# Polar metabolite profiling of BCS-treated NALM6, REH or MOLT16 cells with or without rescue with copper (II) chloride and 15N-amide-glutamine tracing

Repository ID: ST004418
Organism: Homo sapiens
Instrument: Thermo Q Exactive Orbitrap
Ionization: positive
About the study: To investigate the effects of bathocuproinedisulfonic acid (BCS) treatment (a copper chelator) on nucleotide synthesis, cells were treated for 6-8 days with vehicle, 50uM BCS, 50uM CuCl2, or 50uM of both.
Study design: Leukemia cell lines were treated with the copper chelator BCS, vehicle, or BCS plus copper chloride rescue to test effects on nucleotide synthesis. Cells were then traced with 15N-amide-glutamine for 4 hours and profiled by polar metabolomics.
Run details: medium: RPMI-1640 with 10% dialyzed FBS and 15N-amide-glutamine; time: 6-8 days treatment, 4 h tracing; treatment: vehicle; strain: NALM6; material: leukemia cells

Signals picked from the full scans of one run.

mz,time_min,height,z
565.984,13.25,1.3e5,-
407.019,13.25,9.8e4,-
385.059,13.25,7.8e4,-
570.953,13.25,5.7e4,-
377.117,13.28,1.1e5,-
178.036,13.28,5.5e4,-
347.071,13.30,4.3e5,1
570.938,13.30,1.4e5,1
155.048,13.30,1.3e5,-
988.467,13.30,5.3e4,-
368.081,13.33,7.8e4,-
513.120,13.33,6.8e4,-
399.099,13.33,6.1e4,-
161.129,13.35,3.6e5,1
144.102,13.35,1.7e5,-
369.052,13.35,1.2e5,-
152.057,13.35,7.9e4,-
373.036,13.35,7.8e4,-
518.075,13.35,5.9e4,-
351.054,13.35,5.4e4,-
993.904,13.38,1.1e5,-
621.189,13.38,1.1e5,-
548.974,13.38,9.2e4,-
988.763,13.38,7.3e4,-
988.585,13.38,6.8e4,-
520.105,13.40,6.8e4,-
457.074,13.43,7.5e4,-
371.020,13.48,4.3e5,-
245.193,13.48,8.0e4,-
988.703,13.48,7.6e4,-
386.995,13.48,6.4e4,-
366.065,13.51,7.0e5,1
393.003,13.51,1.3e5,-
127.062,13.51,5.6e4,-
331.028,13.53,1.3e5,-
348.055,13.56,8.3e4,-
372.024,13.56,6.4e4,-
155.048,13.58,9.2e4,-
448.049,13.61,5.8e4,-
188.176,13.66,2.4e5,-
621.565,13.66,1.2e5,-
391.959,13.66,6.5e4,-
440.094,13.68,6.4e4,-
164.930,13.68,5.5e4,-
621.064,13.71,6.2e4,-
234.982,13.74,2.0e5,-
172.982,13.74,8.3e4,-
256.964,13.76,6.6e4,-
396.914,13.76,5.8e4,-
828.752,13.84,5.7e4,-
347.071,13.86,1.7e5,1
129.018,13.89,7.6e4,-
709.787,13.91,2.2e5,1
170.097,13.91,1.9e5,-
621.440,13.91,1.9e5,-
464.003,13.91,1.3e5,-
828.254,13.91,1.0e5,-
501.156,13.91,8.2e4,-
687.106,13.94,5.7e5,1
681.096,13.94,3.0e5,1
380.128,13.94,3.0e5,1
385.071,13.94,2.2e5,1
710.216,13.94,2.1e5,-
84.044,13.94,1.7e5,-
422.035,13.94,1.5e5,-
166.050,13.94,1.5e5,-
425.139,13.94,1.5e5,-
339.101,13.94,1.4e5,-
993.503,13.94,1.3e5,-
709.089,13.94,1.3e5,-
222.039,13.94,1.2e5,-
994.103,13.94,1.2e5,-
714.640,13.94,1.0e5,-
426.049,13.94,9.7e4,-
703.078,13.94,9.7e4,-
205.086,13.94,8.6e4,-
156.029,13.94,8.4e4,-
174.040,13.94,7.9e4,-
111.008,13.94,6.8e4,-
423.031,13.94,5.8e4,-
432.255,13.94,5.6e4,-
448.032,13.94,5.4e4,-
258.060,13.96,6.1e5,1
73.902,13.96,3.8e5,-
660.171,13.96,3.3e5,1
555.144,13.96,2.6e5,1
709.930,13.96,2.5e5,-
468.181,13.96,2.5e5,1
240.050,13.96,2.3e5,-
176.034,13.96,1.6e5,-
73.901,13.96,1.1e5,-
152.034,13.96,1.0e5,-
492.182,13.96,9.6e4,-
441.133,13.96,9.5e4,-
743.103,13.96,9.4e4,-
986.190,13.96,8.9e4,-
409.144,13.96,7.4e4,-
268.044,13.96,7.4e4,-
401.048,13.96,7.3e4,-
256.175,13.96,5.7e4,-
667.103,13.96,5.4e4,-
689.081,13.96,5.3e4,-
154.050,13.96,5.3e4,-
476.196,13.99,4.7e5,1
382.013,13.99,2.2e5,-
993.704,13.99,1.4e5,-
474.085,13.99,1.3e5,-
709.644,13.99,1.3e5,-
407.053,13.99,1.2e5,-
138.019,13.99,1.0e5,-
400.052,13.99,1.0e5,-
714.723,13.99,6.9e4,-
643.144,13.99,6.2e4,-
101.060,13.99,5.3e4,-
388.021,14.01,2.9e5,1
129.102,14.01,1.2e5,-
442.022,14.01,7.7e4,-
155.048,14.01,7.4e4,-
537.006,14.01,5.9e4,-
436.341,14.01,5.9e4,-
714.472,14.01,5.4e4,3
171.138,14.04,6.5e5,-
710.073,14.04,2.6e5,-
154.124,14.04,2.2e5,-
190.050,14.04,1.4e5,-
251.185,14.04,1.1e5,-
84.081,14.04,1.1e5,-
313.142,14.04,9.4e4,-
154.130,14.04,8.3e4,-
410.003,14.04,6.9e4,-
711.065,14.04,6.1e4,-
280.161,14.04,5.7e4,-
167.107,14.04,5.4e4,-
710.359,14.06,2.0e5,-
90.095,14.06,1.3e5,-
136.100,14.06,1.2e5,-
710.502,14.06,1.2e5,-
157.170,14.06,7.9e4,-
419.081,14.06,6.2e4,-
408.056,14.06,5.2e4,-
443.094,14.09,1.1e5,-
119.086,14.11,3.6e5,-
199.091,14.11,1.5e5,-
403.046,14.11,8.6e4,-
191.077,14.11,6.2e4,-
177.109,14.14,1.1e5,-
266.172,14.24,6.2e4,-
256.263,14.37,1.6e5,-
70.065,14.37,1.2e5,-
448.049,14.37,6.0e4,-
128.107,14.45,8.2e4,-
130.098,14.47,6.4e5,-
366.065,14.47,2.1e5,1
138.105,14.47,9.6e4,-
349.039,14.47,5.9e4,-
329.004,14.50,1.5e5,-
150.027,14.50,1.4e5,-
371.020,14.50,1.4e5,-
185.118,14.50,1.3e5,-
994.302,14.50,6.8e4,-
121.029,14.50,5.8e4,-
393.003,14.50,5.6e4,-
558.985,14.50,5.5e4,-
279.158,14.52,2.9e5,-
580.955,14.52,6.3e4,-
582.950,14.52,5.5e4,-
276.195,14.55,1.5e5,-
198.149,14.55,8.1e4,-
235.056,14.55,7.9e4,-
180.175,14.55,6.3e4,-
130.098,14.57,7.1e5,1
184.130,14.57,3.2e5,-
157.109,14.57,1.2e5,-
219.109,14.57,1.2e5,-
185.135,14.57,1.1e5,-
175.107,14.57,1.0e5,-
828.585,14.57,1.0e5,-
391.051,14.57,8.7e4,-
75.075,14.57,8.4e4,-
73.063,14.57,6.9e4,-
180.075,14.57,6.3e4,-
175.134,14.57,6.1e4,-
371.314,14.57,5.5e4,-
195.123,14.60,2.0e5,-
175.109,14.60,1.9e5,-
179.091,14.60,1.1e5,-
710.645,14.60,1.1e5,-
237.080,14.60,8.2e4,-
175.105,14.60,7.5e4,-
186.149,14.60,5.4e4,-
279.100,14.60,5.3e4,-
219.083,14.62,5.1e5,1
175.127,14.62,4.7e5,-
175.125,14.62,4.1e5,-
70.065,14.62,4.1e5,-
207.109,14.62,3.3e5,-
185.136,14.62,1.3e5,-
238.114,14.62,1.3e5,-
309.226,14.62,1.1e5,-
175.132,14.62,9.5e4,-
175.180,14.62,7.6e4,-
175.111,14.65,5.1e5,-
175.113,14.65,4.4e5,-
177.123,14.65,2.6e5,-
167.104,14.65,1.8e5,-
187.132,14.65,9.2e4,-
371.211,14.65,8.8e4,-
159.096,14.65,6.5e4,-
74.024,14.65,5.8e4,-
116.071,14.67,2.7e5,-
138.106,14.67,1.8e5,-
185.121,14.67,1.2e5,-
213.075,14.67,9.8e4,-
259.074,14.67,8.2e4,-
430.029,14.67,6.9e4,-
124.041,14.67,5.9e4,-
295.210,14.67,5.5e4,-
253.096,14.70,1.6e5,-
229.091,14.70,1.5e5,-
355.153,14.70,8.7e4,-
186.134,14.70,7.6e4,-
241.064,14.70,6.7e4,-
428.035,14.70,6.7e4,-
155.107,14.72,6.8e4,-
146.165,14.77,6.8e5,-
198.186,14.77,9.8e4,-
174.998,14.77,5.5e4,-
149.060,14.77,5.5e4,-
433.330,14.80,1.6e5,-
227.183,14.87,1.5e5,-
220.925,14.87,7.0e4,-
82.014,14.90,8.2e4,-
163.076,14.90,6.2e4,-
543.047,14.90,6.0e4,-
521.064,14.92,2.0e5,1
144.138,14.92,6.4e4,-
184.181,14.98,1.1e5,-
100.112,15.00,2.9e5,-
218.186,15.16,8.1e4,-
142.948,15.18,1.2e5,-
993.303,15.34,5.3e4,-
403.043,15.47,7.4e4,-
321.912,15.49,5.3e4,-
146.165,15.77,6.8e5,-
246.000,15.80,6.4e4,-
434.955,15.85,1.3e5,-
456.937,15.88,3.2e5,1
497.952,15.88,5.3e4,-
478.919,15.90,7.6e4,-
429.999,15.93,1.4e5,1
116.046,16.03,5.5e4,-
111.092,16.06,2.6e5,-
391.959,16.21,8.4e4,-
382.875,16.26,8.9e4,-
207.098,16.34,7.2e4,-
798.994,16.45,9.1e4,1
322.909,16.57,1.2e5,-
315.173,16.57,1.1e5,-
396.914,16.60,1.0e5,-
621.315,16.81,5.5e4,-
172.133,16.94,2.1e5,1
289.247,17.04,1.1e5,-
280.983,17.12,9.5e4,-
230.175,17.12,6.3e4,-
399.249,17.17,1.9e5,-
400.886,17.17,1.0e5,-
176.103,17.22,4.2e5,-
212.165,17.22,1.5e5,1
304.898,17.27,1.1e5,1
278.902,17.27,9.0e4,-
164.075,17.38,7.3e4,-
351.936,17.48,2.4e5,-
375.936,17.48,2.1e5,-
346.980,17.48,7.8e4,-
145.061,17.48,5.8e4,-
233.967,17.61,8.1e4,-
274.993,17.66,1.3e5,-
166.065,17.66,6.5e4,-
390.876,17.66,5.9e4,-
452.880,17.71,1.6e5,1
256.983,17.71,1.1e5,-
311.944,17.71,1.1e5,-
180.045,17.76,7.5e4,-
334.960,17.82,6.7e4,-
257.967,17.82,6.2e4,-
274.943,17.92,6.6e4,-
393.946,18.00,5.6e4,-
182.078,18.07,5.7e4,-
378.899,18.13,1.3e5,-
440.942,18.15,1.1e5,-
141.051,18.23,6.7e4,-
462.925,18.26,5.8e4,-
197.017,18.31,1.6e5,-
198.001,18.31,1.1e5,-
374.902,18.38,4.0e5,-
161.050,18.41,1.3e5,-
344.891,18.41,6.8e4,-
315.969,18.41,5.9e4,-
221.017,18.44,9.7e4,-
302.243,18.44,5.9e4,-
273.959,18.46,1.2e5,-
438.840,18.46,1.1e5,-
244.932,18.46,1.0e5,-
140.959,18.46,7.9e4,-
218.936,18.46,6.5e4,-
143.040,18.51,3.7e5,-
297.959,18.51,1.9e5,-
120.972,18.51,9.1e4,-
122.006,18.51,8.5e4,-
418.892,18.51,7.9e4,-
375.902,18.51,6.9e4,-
360.863,18.51,5.9e4,-
422.865,18.54,1.0e5,1
219.983,18.54,6.5e4,-
162.929,18.54,6.2e4,-
144.928,18.59,5.3e5,-
296.925,18.59,2.5e5,-
119.040,18.59,1.0e5,-
400.855,18.59,6.2e4,-
186.944,18.62,3.1e5,1
202.922,18.62,1.6e5,-
164.930,18.62,1.4e5,-
266.914,18.62,8.8e4,-
202.934,18.62,8.5e4,-
184.920,18.62,7.1e4,-
300.896,18.62,7.1e4,-
444.847,18.62,6.3e4,-
226.936,18.64,2.2e5,1
250.891,18.64,1.7e5,-
290.883,18.64,1.5e5,-
218.949,18.64,1.2e5,-
362.897,18.64,1.2e5,-
186.912,18.64,1.1e5,-
356.854,18.64,1.0e5,-
268.892,18.64,1.0e5,-
308.885,18.64,7.2e4,-
464.843,18.67,1.4e5,-
398.871,18.67,1.2e5,-
396.846,18.67,8.1e4,-
374.855,18.67,6.4e4,-
266.896,18.67,5.9e4,-
676.766,18.69,6.7e4,-
462.819,18.69,5.3e4,-
128.949,18.74,2.8e5,-
136.084,18.74,6.7e4,-
307.266,18.74,5.4e4,-
392.286,18.77,6.0e5,-
163.112,18.77,1.9e5,-
199.170,18.77,6.6e4,-
136.022,18.79,4.6e5,-
835.753,18.79,9.1e4,-
331.208,18.79,9.1e4,-
157.134,18.79,8.6e4,-
159.149,18.79,7.3e4,-
215.223,18.79,6.5e4,-
84.963,18.82,1.3e5,-
419.314,18.84,4.6e5,-
237.163,18.84,1.6e5,-
273.166,18.84,1.0e5,-
159.169,18.87,4.0e5,-
133.080,18.87,2.7e5,-
625.798,18.87,2.5e5,-
139.123,18.87,2.3e5,-
358.879,18.89,1.7e5,-
84.963,18.92,5.5e5,-
129.139,18.92,4.1e5,-
115.123,18.92,1.9e5,-
414.267,18.92,1.6e5,-
717.327,18.92,1.4e5,-
128.945,18.94,5.9e5,-
332.868,18.94,3.4e5,-
781.799,18.94,3.1e5,-
128.983,18.94,2.5e5,-
484.895,18.94,2.1e5,-
73.196,18.94,1.8e5,-
100.752,18.94,1.8e5,-
274.922,18.96,7.0e5,-
770.306,18.96,4.4e5,2
877.742,18.96,3.4e5,-
827.738,18.96,3.0e5,-
675.834,18.96,1.8e5,-
378.877,18.96,1.6e5,-
88.978,18.96,1.4e5,-
678.764,18.99,6.0e5,-
426.867,18.99,5.4e5,-
711.751,18.99,5.1e5,-
885.791,18.99,5.1e5,-
700.763,18.99,4.1e5,-
447.346,18.99,3.4e5,-
159.113,18.99,3.3e5,-
602.348,18.99,3.1e5,-
209.972,18.99,2.9e5,-
961.723,18.99,2.7e5,-
294.872,18.99,2.4e5,-
82.089,18.99,2.3e5,-
812.300,19.01,6.7e5,2
84.963,19.01,6.6e5,-
854.288,19.01,5.7e5,-
823.291,19.01,4.6e5,-
572.850,19.01,4.5e5,-
